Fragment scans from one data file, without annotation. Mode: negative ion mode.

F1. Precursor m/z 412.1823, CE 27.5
61.9883, 100.0;
119.0504, 3.5;
135.0452, 6.9

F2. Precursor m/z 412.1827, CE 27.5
59.0138, 3.0;
61.9883, 100.0;
85.0295, 2.5

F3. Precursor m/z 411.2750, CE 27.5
59.0138, 100.0

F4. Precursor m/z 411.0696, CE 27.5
61.9883, 5.5;
164.9825, 7.5;
165.9911, 6.7;
243.0293, 5.2;
271.0247, 63.8;
299.0201, 49.3;
314.0433, 52.6;
315.0459, 5.5;
329.0665, 100.0;
330.0708, 8.5

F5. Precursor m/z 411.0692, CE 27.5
133.0298, 4.5;
164.9828, 9.4;
165.9907, 8.5;
255.0300, 4.6;
271.0247, 12.2;
299.0198, 41.4;
314.0432, 81.0;
315.0468, 6.9;
329.0666, 100.0;
330.0698, 7.8

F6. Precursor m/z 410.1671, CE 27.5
59.0138, 3.8;
61.9883, 100.0;
96.9602, 5.2;
119.0502, 5.6;
145.0295, 5.5;
161.0607, 2.7;
163.0401, 7.0;
205.0506, 3.2;
265.0707, 2.8;
347.1706, 3.7

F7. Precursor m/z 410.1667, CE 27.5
59.0137, 4.1;
61.9883, 100.0

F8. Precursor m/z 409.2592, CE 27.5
59.0136, 2.4;
61.9883, 5.1;
78.9590, 72.6;
96.9699, 5.3;
152.9958, 97.6;
153.9992, 3.0;
277.2170, 100.0;
278.2208, 7.3;
325.1835, 4.9;
382.4348, 2.6

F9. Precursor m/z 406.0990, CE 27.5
61.9883, 100.0;
275.0924, 7.2

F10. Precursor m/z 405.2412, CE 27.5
59.0138, 34.8;
61.9883, 100.0;
71.5392, 7.2;
92.7165, 5.4;
108.7892, 5.9;
116.6169, 5.1;
132.5500, 5.5;
238.4061, 5.7

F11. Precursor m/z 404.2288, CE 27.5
61.9883, 100.0

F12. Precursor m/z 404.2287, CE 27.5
61.9883, 100.0

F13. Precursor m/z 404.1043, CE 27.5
61.9883, 100.0

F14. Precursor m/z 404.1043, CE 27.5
61.9883, 100.0

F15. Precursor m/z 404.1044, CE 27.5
61.9883, 100.0

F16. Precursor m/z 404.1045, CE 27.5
61.9883, 100.0

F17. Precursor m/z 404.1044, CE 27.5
61.9883, 100.0

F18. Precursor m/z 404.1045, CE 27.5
61.9883, 100.0

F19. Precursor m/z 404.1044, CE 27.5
61.9883, 100.0

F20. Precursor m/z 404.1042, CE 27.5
61.9883, 100.0

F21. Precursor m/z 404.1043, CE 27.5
61.9883, 100.0;
69.6684, 2.0

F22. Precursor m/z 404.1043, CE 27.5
61.9883, 100.0

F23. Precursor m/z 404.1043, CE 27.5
61.9883, 100.0

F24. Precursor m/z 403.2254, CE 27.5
59.0138, 35.7;
61.9883, 100.0;
154.2025, 7.6;
271.2285, 21.2

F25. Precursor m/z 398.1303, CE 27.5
59.0138, 55.6;
61.9883, 100.0;
71.0138, 3.9;
85.0294, 3.2;
101.0241, 2.4;
119.0500, 3.6;
151.0401, 2.4;
161.0458, 2.4;
249.1330, 4.8;
251.1131, 3.1

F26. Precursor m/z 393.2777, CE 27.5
61.9883, 62.3;
68.1236, 23.7;
69.5408, 100.0;
69.5451, 62.1;
116.9285, 35.8;
168.2790, 24.0;
274.7049, 28.0;
378.6250, 28.8

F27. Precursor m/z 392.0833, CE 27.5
61.9883, 100.0;
167.0348, 5.5

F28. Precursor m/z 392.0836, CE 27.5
59.0137, 6.3;
61.9883, 100.0;
85.0296, 2.3

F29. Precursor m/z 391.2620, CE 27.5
51.8929, 20.0;
53.2187, 17.3;
64.1770, 18.8;
69.5310, 100.0;
69.5352, 45.5;
75.0426, 24.3;
249.1932, 25.4

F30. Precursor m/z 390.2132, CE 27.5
61.9883, 100.0

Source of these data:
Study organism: Zanthoxylum armatum
Acquired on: Q Exactive
Title: Reference metabolome of Zanthoxylum armatum, several tissues, redundant spectra removed
